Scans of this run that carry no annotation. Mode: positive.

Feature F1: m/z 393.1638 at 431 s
vs (over 50%): 393.166. s (20 to 50%): 239.033. w (up to 5%): 149.013.

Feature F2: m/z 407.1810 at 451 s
vs (over 50%): 407.180. m (5 to 20%): 253.045. w (up to 5%): 225.042	254.048	269.034	277.146	282.046	299.066	310.117	311.124	379.185	389.165.

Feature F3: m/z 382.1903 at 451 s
vs (over 50%): 239.091	277.145	301.141	345.205	367.189. s (20 to 50%): 193.088	221.082	227.092	259.135	261.150	271.132	275.129	276.133	289.142.

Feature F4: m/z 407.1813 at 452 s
vs (over 50%): 407.181. m (5 to 20%): 253.045	254.050	282.046. w (up to 5%): 133.064	225.042	283.052.

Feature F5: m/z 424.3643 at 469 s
vs (over 50%): 131.001	149.012	167.022. s (20 to 50%): 133.086.

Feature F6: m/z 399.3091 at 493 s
vs (over 50%): 399.310. m (5 to 20%): 175.013	231.084. w (up to 5%): 217.109.

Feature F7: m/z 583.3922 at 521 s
vs (over 50%): 583.394. m (5 to 20%): 389.249. w (up to 5%): 447.293	448.302	503.320	505.333.

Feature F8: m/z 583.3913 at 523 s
vs (over 50%): 583.392. m (5 to 20%): 447.291	558.017. w (up to 5%): 389.255	505.336	563.378.

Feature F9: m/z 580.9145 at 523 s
vs (over 50%): 389.251	447.297.

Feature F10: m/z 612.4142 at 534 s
vs (over 50%): 612.415. w (up to 5%): 117.091	175.133	389.257	447.293	505.341	563.377.

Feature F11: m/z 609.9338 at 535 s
vs (over 50%): 447.302	505.340	563.374. s (20 to 50%): 175.128.

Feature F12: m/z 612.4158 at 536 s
vs (over 50%): 612.416. m (5 to 20%): 447.289. w (up to 5%): 505.335	563.379.

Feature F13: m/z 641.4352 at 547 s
vs (over 50%): 641.436. m (5 to 20%): 389.250. w (up to 5%): 117.092	175.136	447.296	448.302	505.331.

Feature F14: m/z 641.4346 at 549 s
vs (over 50%): 641.437. w (up to 5%): 117.093	389.250	447.296	505.335	621.427.

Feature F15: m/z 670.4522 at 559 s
vs (over 50%): 670.457. m (5 to 20%): 145.047	389.252	622.026. w (up to 5%): 117.089	163.060	311.293	505.344	668.422.

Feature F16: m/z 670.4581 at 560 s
vs (over 50%): 670.455. m (5 to 20%): 186.125	447.294	505.334. w (up to 5%): 127.039	145.049	389.259	622.052	622.430.

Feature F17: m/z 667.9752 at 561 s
vs (over 50%): 145.048	163.062	622.031. s (20 to 50%): 117.090	325.115	331.208	389.247	505.337	563.379	621.425.

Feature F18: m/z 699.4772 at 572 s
vs (over 50%): 699.478. w (up to 5%): 186.126	389.253	563.374	621.399	679.462.

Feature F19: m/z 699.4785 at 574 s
vs (over 50%): 699.480. m (5 to 20%): 447.292. w (up to 5%): 313.205	389.254	621.423.

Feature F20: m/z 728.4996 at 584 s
vs (over 50%): 728.499. m (5 to 20%): 447.299. w (up to 5%): 255.156	505.336	563.370	621.418	679.460.

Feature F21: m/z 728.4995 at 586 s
vs (over 50%): 728.500. s (20 to 50%): 337.105. m (5 to 20%): 338.109	389.252	447.300. w (up to 5%): 505.326.

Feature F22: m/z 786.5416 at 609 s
vs (over 50%): 786.540. m (5 to 20%): 117.092. w (up to 5%): 184.074	233.173	284.815	365.150	505.333	563.378	621.415	737.495.

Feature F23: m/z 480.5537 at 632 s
vs (over 50%): 480.552. s (20 to 50%): 226.217. m (5 to 20%): 282.280. w (up to 5%): 281.298.

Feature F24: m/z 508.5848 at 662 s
vs (over 50%): 508.584. w (up to 5%): 203.052	256.300	282.319	506.570.

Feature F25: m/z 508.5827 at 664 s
vs (over 50%): 508.583. w (up to 5%): 203.048	506.574.

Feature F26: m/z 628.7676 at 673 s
vs (over 50%): 190.899	351.227	389.248	621.426.

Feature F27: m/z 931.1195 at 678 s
vs (over 50%): 931.124. m (5 to 20%): 475.290	533.331	591.371	649.410	707.453	823.536	928.137	928.644	929.148. w (up to 5%): 117.094	200.122	765.498	881.585.

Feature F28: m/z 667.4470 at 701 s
vs (over 50%): 667.449. m (5 to 20%): 207.022	423.261	475.288. w (up to 5%): 135.003	311.294	505.337	533.331	651.772	652.098.

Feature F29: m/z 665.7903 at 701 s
vs (over 50%): 90.976	132.987	158.964	184.888	184.979	409.264	438.291	447.289	651.434	651.773	652.100.

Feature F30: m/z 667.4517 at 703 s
vs (over 50%): 667.447. m (5 to 20%): 135.004	207.025	423.269	651.769. w (up to 5%): 117.093	389.254	394.749	409.267	452.285	510.340	533.325	563.380	652.443.

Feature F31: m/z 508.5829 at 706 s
vs (over 50%): 508.584. m (5 to 20%): 135.004	203.055	207.024. w (up to 5%): 282.314	506.566.

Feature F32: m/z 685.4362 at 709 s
vs (over 50%): 685.438. w (up to 5%): 665.472.

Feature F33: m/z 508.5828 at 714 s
vs (over 50%): 508.584. m (5 to 20%): 135.002	207.025. w (up to 5%): 132.988	179.029	254.289	282.312	506.567.

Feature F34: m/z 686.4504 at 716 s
vs (over 50%): 686.449. m (5 to 20%): 184.977	207.025	452.290	452.788	475.287	481.304	533.332	670.753	683.449. w (up to 5%): 179.026	539.345	671.118	684.448.

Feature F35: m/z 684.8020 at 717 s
vs (over 50%): 475.298	505.330	533.330	649.411	671.113	671.450	671.791.

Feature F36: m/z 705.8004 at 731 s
vs (over 50%): 705.799. m (5 to 20%): 207.024	337.104	394.247	452.284	481.796	510.332	690.137. w (up to 5%): 365.215	417.243	533.329	534.329	591.382	690.799.

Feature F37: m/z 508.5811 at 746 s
vs (over 50%): 508.582. m (5 to 20%): 207.018. w (up to 5%): 135.002	203.054	254.285	282.315	492.557	506.573.

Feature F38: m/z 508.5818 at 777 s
vs (over 50%): 508.581. m (5 to 20%): 135.002	207.023	282.316. w (up to 5%): 132.985	254.285	492.549	506.562.

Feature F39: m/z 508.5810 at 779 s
vs (over 50%): 508.581. m (5 to 20%): 203.054	207.026. w (up to 5%): 135.000	256.266	282.317	492.543	506.569.

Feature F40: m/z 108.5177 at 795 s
vs (over 50%): 57.938	90.947	97.010	99.948	101.949. s (20 to 50%): 72.937	88.006	102.955	106.013.

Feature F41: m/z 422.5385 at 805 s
vs (over 50%): 131.001	149.011. s (20 to 50%): 112.992	167.021. m (5 to 20%): 98.974	164.986	226.892	373.966	393.966	413.976.

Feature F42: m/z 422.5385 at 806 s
vs (over 50%): 149.011. s (20 to 50%): 130.997	167.020. m (5 to 20%): 152.998	292.907	393.967.

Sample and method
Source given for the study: food metagenome
Mass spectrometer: maXis
Extract: ethanol extraction
Beverage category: wheat beer
Material: berliner weisse beer
Method: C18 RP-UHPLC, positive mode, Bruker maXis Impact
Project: GFOP beverage
